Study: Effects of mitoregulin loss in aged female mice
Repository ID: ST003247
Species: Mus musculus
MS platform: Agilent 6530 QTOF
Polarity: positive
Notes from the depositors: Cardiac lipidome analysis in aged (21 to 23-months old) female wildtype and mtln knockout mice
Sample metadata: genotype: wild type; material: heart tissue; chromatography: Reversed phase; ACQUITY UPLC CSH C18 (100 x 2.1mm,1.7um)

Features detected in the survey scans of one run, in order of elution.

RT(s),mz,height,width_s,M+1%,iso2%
55,433.261,2.9e3,9,-,-
55,223.489,2.7e3,16,-,-
55,470.194,2.7e3,4,-,-
55,112.086,1.9e3,6,-,-
55,427.293,1.8e3,6,-,-
56,282.146,1.3e4,9,-,-
56,280.189,6.9e3,10,-,-
56,515.348,5.5e3,3,-,-
56,200.164,4.0e3,11,-,-
56,533.368,3.9e3,14,62,-
56,443.795,3.9e3,11,-,-
56,216.193,3.8e3,10,-,-
56,397.241,3.1e3,5,-,-
56,274.188,2.3e3,6,-,-
56,484.826,2.2e3,10,-,-
56,451.251,2.1e3,7,-,-
56,471.188,9.3e3,11,-,-
56,257.683,6.8e3,16,-,-
56,469.329,6.7e3,18,-,-
56,277.107,5.9e3,19,-,-
56,237.105,4.9e3,13,-,-
56,404.600,4.1e3,20,-,-
56,374.224,3.9e3,11,-,-
56,467.270,3.2e3,9,-,-
56,470.326,3.0e3,18,-,-
56,258.191,2.8e3,6,-,-
56,377.259,2.6e3,4,-,-
56,299.706,2.4e3,4,-,-
56,378.223,2.0e3,8,-,-
56,337.571,1.8e3,11,-,-
57,321.223,1.7e4,10,40,-
57,171.148,1.1e4,8,-,-
57,539.387,5.4e3,13,56,-
57,581.380,5.0e3,10,37,-
57,393.246,3.6e3,14,-,-
57,671.415,3.4e3,21,-,-
57,391.011,2.8e3,8,-,-
57,313.228,2.2e3,9,-,-
57,469.813,2.1e3,4,-,-
57,785.480,1.9e3,5,-,-
58,625.442,7.7e3,10,43,-
58,399.927,6.5e3,18,57,-
58,283.166,3.6e3,6,-,-
58,597.409,3.6e3,10,-,-
58,881.553,2.3e3,6,-,-
58,492.802,2.2e3,20,-,-
58,294.131,2.0e3,4,-,-
58,540.383,1.7e3,4,-,-
59,520.818,1.7e4,10,65,-
59,502.302,6.4e3,9,-,-
59,517.357,6.2e3,11,54,-
59,1040.626,5.7e3,11,68,-
59,214.180,4.9e3,11,-,-
59,299.209,4.0e3,9,-,-
59,252.081,3.2e3,13,-,-
59,798.536,3.0e3,16,-,-
59,472.192,2.9e3,9,-,-
59,592.841,2.7e3,17,-,-
59,752.506,2.5e3,25,-,-
59,236.164,2.3e3,8,-,-
59,685.459,1.8e3,8,-,-
59,429.237,1.8e4,11,42,-
59,677.413,7.0e3,16,71,-
59,657.398,6.7e3,18,36,-
59,235.172,4.8e3,18,-,-
59,895.419,3.4e3,6,-,-
59,189.053,2.2e3,6,-,-
59,501.261,1.8e3,5,-,-
60,857.465,2.3e4,10,46,14
60,605.893,1.8e4,20,17,-
60,751.378,1.3e4,6,42,20
60,585.836,7.6e3,14,26,-
60,633.889,4.6e3,13,51,-
60,422.595,3.9e3,11,72,-
60,283.170,3.5e3,4,-,-
60,1310.791,3.2e3,9,-,-
60,209.063,3.0e3,4,-,-
60,508.994,1.7e3,12,-,-
61,1026.611,2.2e4,17,57,21
61,437.269,2.2e4,13,72,-
61,235.089,8.3e3,11,-,-
61,735.405,7.1e3,7,44,-
61,451.268,3.2e3,6,-,-
61,451.945,3.0e3,18,-,-
61,377.258,2.9e3,14,-,-
61,331.147,1.8e3,4,-,-
61,164.040,2.2e4,9,-,-
61,267.155,6.5e3,9,-,-
61,814.544,3.0e3,9,-,-
61,467.147,2.4e3,5,-,-
61,503.161,2.4e3,8,-,-
61,358.722,2.3e3,6,-,-
62,229.195,1.4e4,9,-,-
62,656.904,4.7e3,14,-,-
62,211.169,4.6e3,10,-,-
62,292.444,4.6e3,9,-,-
62,800.521,2.7e3,9,-,-
62,328.282,2.4e3,6,-,-
62,274.185,2.2e3,9,-,-
62,398.288,2.0e3,3,-,-
62,261.116,1.8e3,4,-,-
63,467.348,2.2e4,14,31,-
63,796.532,2.2e4,23,-,-
63,1121.721,6.7e3,9,70,34
63,315.299,3.4e3,9,-,-
63,1209.772,3.2e3,19,72,-
63,374.580,2.2e4,10,69,-
63,390.238,2.1e4,6,-,-
63,645.939,1.4e4,25,84,-
63,292.195,6.0e3,10,-,-
63,399.774,5.6e3,20,-,-
63,471.073,4.1e3,10,-,-
63,329.206,3.4e3,18,-,-
63,416.769,2.4e3,6,-,-
63,473.072,2.4e3,8,-,-
63,761.988,2.2e3,23,-,-
63,175.148,2.1e3,5,-,-
63,255.098,1.9e3,5,-,-
63,477.809,1.7e3,5,-,-
64,328.212,6.6e3,25,-,-
64,212.164,5.4e3,18,-,-
64,391.228,5.2e3,8,-,-
64,549.364,4.7e3,6,-,-
64,415.769,4.5e3,7,-,-
64,541.666,2.7e3,14,-,-
64,649.371,2.4e3,5,-,-
64,329.312,2.1e3,5,-,-
64,940.575,1.9e3,30,-,-
64,725.489,1.6e3,4,-,-
65,253.166,1.6e4,9,26,-
65,344.211,1.5e4,20,-,-
65,334.480,1.0e4,14,-,-
65,431.631,7.6e3,17,-,-
65,478.977,5.2e3,18,-,-
65,646.942,5.2e3,23,52,-
65,582.870,4.5e3,12,-,-
65,508.328,3.9e3,18,73,-
65,717.960,3.9e3,16,-,-
65,324.193,3.7e3,8,-,-
65,390.593,2.6e3,10,-,-
65,345.488,2.4e3,12,-,-
65,479.646,2.2e3,14,-,-
65,230.655,2.2e3,5,-,-
65,423.317,2.2e3,8,-,-
65,648.383,2.0e3,4,-,-
66,236.085,2.2e4,8,-,-
66,493.652,1.9e4,16,90,-
66,459.298,1.2e4,6,-,-
66,547.353,1.0e4,6,-,-
66,647.368,4.6e3,9,-,-
66,237.095,4.0e3,8,-,-
66,323.725,3.5e3,14,-,-
66,742.421,3.2e3,9,-,-
66,494.656,3.2e3,16,-,-
66,231.154,2.9e3,7,-,-
66,284.183,2.4e3,7,-,-
66,375.585,2.3e3,10,-,-
66,762.487,2.1e3,24,-,-
66,864.559,2.0e3,6,-,-
66,477.804,1.9e3,11,-,-
66,335.233,1.9e3,6,-,-
66,855.449,1.7e3,5,-,-
66,219.094,1.9e4,7,17,-
66,739.973,1.6e4,13,90,-
66,460.648,9.6e3,14,49,-
66,746.981,8.0e3,34,43,-
66,689.965,7.2e3,28,86,-
66,534.835,3.6e3,10,81,-
66,283.174,3.2e3,6,-,-
66,908.619,2.9e3,9,-,-
66,314.701,2.1e3,5,-,-
66,242.185,2.1e3,6,-,-
66,254.208,2.1e3,6,-,-
66,483.647,2.0e3,9,-,-
66,345.738,1.9e3,7,-,-
67,230.155,8.2e3,6,-,-
67,341.089,7.5e3,7,-,-
67,297.106,7.2e3,7,-,-
67,441.308,5.8e3,4,-,-
67,376.761,5.7e3,18,-,-
67,470.794,4.8e3,19,64,-
67,432.784,3.7e3,4,-,-
67,647.438,2.5e3,14,-,-
67,356.210,2.2e3,4,-,-
67,642.848,2.2e3,11,-,-
67,896.574,1.9e3,18,-,-
67,426.322,1.9e3,9,-,-
68,430.963,2.1e4,14,13,-
68,491.289,1.8e4,7,75,-
68,498.324,1.1e4,12,80,-
68,334.732,1.0e4,12,-,-
68,186.058,7.4e3,14,-,-
68,454.814,5.3e3,9,62,-
68,386.281,4.5e3,6,-,-
68,323.474,4.1e3,14,-,-
68,240.194,3.5e3,7,-,-
68,718.462,3.5e3,16,-,-
68,785.477,3.3e3,8,52,-
68,370.743,3.0e3,16,-,-
68,308.878,2.6e3,4,-,-
